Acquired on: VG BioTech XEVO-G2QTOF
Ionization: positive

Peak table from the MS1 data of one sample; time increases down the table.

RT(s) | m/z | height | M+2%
651 | 509.408 | 1.6e2 | -
651 | 284.911 | 1.4e2 | -
651 | 184.984 | 1.4e2 | -
652 | 570.589 | 4.9e2 | -
652 | 279.234 | 3.7e2 | -
652 | 280.264 | 3.2e2 | -
652 | 90.507 | 2.7e2 | -
652 | 223.066 | 1.8e2 | -
652 | 111.117 | 1.8e2 | -
652 | 163.038 | 3.7e2 | -
652 | 227.199 | 2.6e2 | -
652 | 239.239 | 1.4e2 | -
652 | 123.117 | 1.3e2 | -
653 | 449.107 | 3.7e2 | -
653 | 265.249 | 3.2e2 | -
653 | 363.309 | 2.4e2 | -
653 | 182.962 | 2.1e2 | -
653 | 137.131 | 1.7e2 | -
653 | 522.603 | 1.7e2 | -
653 | 614.491 | 3.1e2 | -
653 | 381.080 | 2.8e2 | -
653 | 255.214 | 2.4e2 | -
653 | 635.394 | 2.0e2 | -
653 | 236.140 | 2.0e2 | -
653 | 285.282 | 1.8e2 | -
653 | 547.379 | 1.7e2 | -
653 | 473.307 | 1.5e2 | -
653 | 199.171 | 1.4e2 | -
653 | 460.321 | 1.4e2 | -
653 | 356.286 | 1.3e2 | -
653 | 465.379 | 3.9e2 | -
653 | 509.405 | 2.0e2 | -
653 | 811.522 | 2.0e2 | -
653 | 553.421 | 1.8e2 | -
653 | 790.597 | 1.3e2 | -
655 | 153.127 | 4.3e2 | -
655 | 391.277 | 3.1e2 | -
655 | 411.211 | 3.1e2 | -
655 | 181.124 | 2.9e2 | -
655 | 354.407 | 2.6e2 | -
655 | 746.555 | 2.5e2 | -
655 | 299.255 | 2.4e2 | -
655 | 173.133 | 1.5e2 | -
655 | 279.193 | 1.4e2 | -
656 | 702.538 | 3.5e2 | -
656 | 466.411 | 3.5e2 | -
656 | 333.298 | 3.2e2 | -
656 | 790.590 | 2.4e2 | -
656 | 592.386 | 2.4e2 | -
656 | 927.250 | 2.1e2 | -
656 | 136.062 | 1.8e2 | -
656 | 353.082 | 1.8e2 | -
656 | 295.219 | 1.7e2 | -
656 | 767.479 | 1.6e2 | -
656 | 715.198 | 1.5e2 | -
656 | 95.085 | 1.4e2 | -
656 | 204.139 | 1.3e2 | -
656 | 659.511 | 1.3e2 | -
656 | 526.438 | 4.0e2 | -
656 | 635.412 | 3.6e2 | -
656 | 415.297 | 1.8e2 | -
656 | 163.112 | 1.6e2 | -
656 | 338.349 | 1.6e2 | -
656 | 97.101 | 1.5e2 | -
656 | 617.419 | 1.4e2 | -
657 | 526.422 | 3.4e2 | -
657 | 223.989 | 3.4e2 | -
657 | 279.088 | 2.6e2 | -
657 | 335.204 | 2.1e2 | -
657 | 378.354 | 2.0e2 | -
657 | 702.525 | 2.0e2 | -
657 | 182.191 | 1.4e2 | -
657 | 199.206 | 1.3e2 | -
657 | 591.391 | 4.3e2 | -
657 | 282.280 | 2.7e2 | -
657 | 599.408 | 2.3e2 | -
657 | 466.420 | 1.9e2 | -
657 | 241.217 | 1.9e2 | -
657 | 102.091 | 1.7e2 | -
657 | 167.107 | 1.4e2 | -
657 | 716.193 | 1.3e2 | -
658 | 355.072 | 4.1e2 | -
658 | 570.453 | 3.9e2 | -
658 | 181.120 | 3.2e2 | -
658 | 371.256 | 3.1e2 | -
658 | 109.100 | 2.9e2 | -
658 | 293.210 | 2.4e2 | -
658 | 378.332 | 2.2e2 | -
658 | 269.246 | 1.8e2 | -
658 | 309.223 | 1.7e2 | -
658 | 527.436 | 1.4e2 | -
659 | 627.659 | 4.6e2 | -
659 | 235.133 | 3.2e2 | -
659 | 591.381 | 3.1e2 | -
659 | 658.512 | 2.8e2 | -
659 | 616.396 | 1.8e2 | -
659 | 678.469 | 1.4e2 | -
659 | 137.129 | 1.4e2 | -
659 | 354.405 | 4.5e2 | -
659 | 595.290 | 4.3e2 | -
